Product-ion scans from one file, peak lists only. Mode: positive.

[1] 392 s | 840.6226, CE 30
strong (>30%): 782.5700 184.0734
medium (5-30%): 125.0000 86.0970

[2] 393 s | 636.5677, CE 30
strong (>30%): 59.0611

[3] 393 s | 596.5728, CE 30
strong (>30%): 59.0611

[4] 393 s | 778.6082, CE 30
strong (>30%): 184.0733
medium (5-30%): 720.5540 637.5185 125.0000 86.0970

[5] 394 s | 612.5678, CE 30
strong (>30%): 59.0610

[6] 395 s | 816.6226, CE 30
strong (>30%): 758.5691 184.0733
medium (5-30%): 124.9999 86.0970

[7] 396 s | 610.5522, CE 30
strong (>30%): 59.0611

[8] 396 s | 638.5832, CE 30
strong (>30%): 59.0611

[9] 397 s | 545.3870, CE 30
strong (>30%): 59.0611

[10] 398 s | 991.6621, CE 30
strong (>30%): 991.6622
medium (5-30%): 989.7619 920.8124 463.7748 404.9913 282.2380 263.9191 140.8278 113.9128 90.0011
weak (<5%): 121.1523

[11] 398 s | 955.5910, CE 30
strong (>30%): 955.5903
medium (5-30%): 219.1743
weak (<5%): 677.4037 661.4086 238.8917 203.1432 83.0498

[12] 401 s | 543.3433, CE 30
strong (>30%): 59.0611

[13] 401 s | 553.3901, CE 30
strong (>30%): 553.3896 313.1803
weak (<5%): 313.2011 263.1983

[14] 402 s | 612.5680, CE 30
strong (>30%): 59.0611

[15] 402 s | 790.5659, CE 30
strong (>30%): 184.0733
medium (5-30%): 790.5747 605.5505 125.0000 86.0970

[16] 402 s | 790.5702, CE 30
strong (>30%): 184.0733
medium (5-30%): 790.5748 605.5502 125.0000 86.0970

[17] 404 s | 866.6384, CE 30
strong (>30%): 808.5851 184.0733
medium (5-30%): 125.0000 86.0970

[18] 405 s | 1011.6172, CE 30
strong (>30%): 1011.6159
medium (5-30%): 219.1742
weak (<5%): 733.4267 252.8969 203.1429

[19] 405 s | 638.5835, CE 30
strong (>30%): 59.0611

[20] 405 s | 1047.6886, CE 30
strong (>30%): 1047.6830 917.8845 507.2187
medium (5-30%): 790.2222 534.9411 381.2010 199.9098

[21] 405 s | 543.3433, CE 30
strong (>30%): 59.0610

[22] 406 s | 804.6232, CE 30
strong (>30%): 746.5695 184.0733
medium (5-30%): 125.0000 86.0970

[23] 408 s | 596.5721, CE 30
strong (>30%): 59.0611

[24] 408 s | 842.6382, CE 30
strong (>30%): 184.0733
medium (5-30%): 784.5851 125.0001 86.0970

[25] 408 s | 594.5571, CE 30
strong (>30%): 59.0611

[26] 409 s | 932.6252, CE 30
strong (>30%): 259.1694
medium (5-30%): 203.1068

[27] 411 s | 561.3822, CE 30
strong (>30%): 59.0611

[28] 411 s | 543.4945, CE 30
strong (>30%): 543.4939 59.0611

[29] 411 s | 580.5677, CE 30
strong (>30%): 59.0611
medium (5-30%): 60.0644

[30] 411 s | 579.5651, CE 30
strong (>30%): 59.0611
medium (5-30%): 60.0644

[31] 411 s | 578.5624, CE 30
strong (>30%): 59.0610

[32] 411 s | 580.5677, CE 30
strong (>30%): 59.0611
medium (5-30%): 60.0645

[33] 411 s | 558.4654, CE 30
strong (>30%): 558.4626
medium (5-30%): 540.4722 470.3947 429.3917
weak (<5%): 429.8864 382.8344 363.2203 266.0355 235.1405 72.9850 62.0524 62.0507 59.0610

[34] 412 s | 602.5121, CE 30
strong (>30%): 602.5118 320.2557
weak (<5%): 66.9447

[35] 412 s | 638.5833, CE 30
strong (>30%): 59.0611

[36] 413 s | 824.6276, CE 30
strong (>30%): 184.0734
medium (5-30%): 766.5750 125.0000 86.0971

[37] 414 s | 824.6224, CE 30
strong (>30%): 184.0733
medium (5-30%): 766.5746 570.3554 125.0001 86.0970
weak (<5%): 756.5522

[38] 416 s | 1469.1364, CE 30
strong (>30%): 184.0733
medium (5-30%): 1469.1346 734.5696 125.0000

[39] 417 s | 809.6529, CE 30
strong (>30%): 184.0734
medium (5-30%): 125.0000 86.0971
weak (<5%): 185.0769

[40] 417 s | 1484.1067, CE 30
strong (>30%): 734.5696 184.0734
medium (5-30%): 125.0001

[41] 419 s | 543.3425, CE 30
strong (>30%): 59.0611

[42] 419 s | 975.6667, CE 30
strong (>30%): 975.6617 763.3342 739.0182 433.8997 426.1688 294.9879 278.8904 223.7872 214.8008 130.8806 72.9930 69.9699

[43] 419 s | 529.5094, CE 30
strong (>30%): 529.5091 291.2793
medium (5-30%): 274.2528
weak (<5%): 57.0706

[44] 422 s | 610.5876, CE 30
strong (>30%): 59.0610

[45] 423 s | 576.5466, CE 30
strong (>30%): 59.0609
weak (<5%): 518.4921

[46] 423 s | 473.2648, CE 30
strong (>30%): 59.0610

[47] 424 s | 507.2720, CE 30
strong (>30%): 507.2716
weak (<5%): 359.1826

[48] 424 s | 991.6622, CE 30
strong (>30%): 991.6600
medium (5-30%): 875.0194 863.7154 601.2898 164.9844 102.9823 94.9051

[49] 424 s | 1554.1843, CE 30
strong (>30%): 1554.1827 184.0734
medium (5-30%): 794.6062 760.5855 125.0000

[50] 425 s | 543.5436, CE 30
strong (>30%): 59.0610
medium (5-30%): 543.5440

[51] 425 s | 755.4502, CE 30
strong (>30%): 751.5908 734.2605 615.1151 465.3036 395.3813 394.2651 367.8578 224.8952 171.9040 59.0578

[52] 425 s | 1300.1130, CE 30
strong (>30%): 760.5848 184.0732
medium (5-30%): 124.9999

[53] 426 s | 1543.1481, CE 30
strong (>30%): 1543.1492 782.5675 599.5014
medium (5-30%): 783.5707 724.4979 723.4940 600.5047 577.5195
weak (<5%): 774.6009 578.5219

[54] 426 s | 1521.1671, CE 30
strong (>30%): 1521.1653 184.0733
medium (5-30%): 760.5851 125.0000

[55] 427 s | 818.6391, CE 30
strong (>30%): 760.5856 184.0734
medium (5-30%): 125.0001 86.0970

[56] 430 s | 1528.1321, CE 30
strong (>30%): 760.5849 184.0733
medium (5-30%): 124.9999

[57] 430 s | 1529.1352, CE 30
strong (>30%): 760.5854 184.0733
medium (5-30%): 761.5885 125.0000

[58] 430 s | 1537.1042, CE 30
strong (>30%): 768.5527 627.5347
medium (5-30%): 769.5562 628.5377 341.3047
weak (<5%): 119.0857

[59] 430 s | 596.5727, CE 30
strong (>30%): 59.0611

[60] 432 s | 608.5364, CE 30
strong (>30%): 59.0610
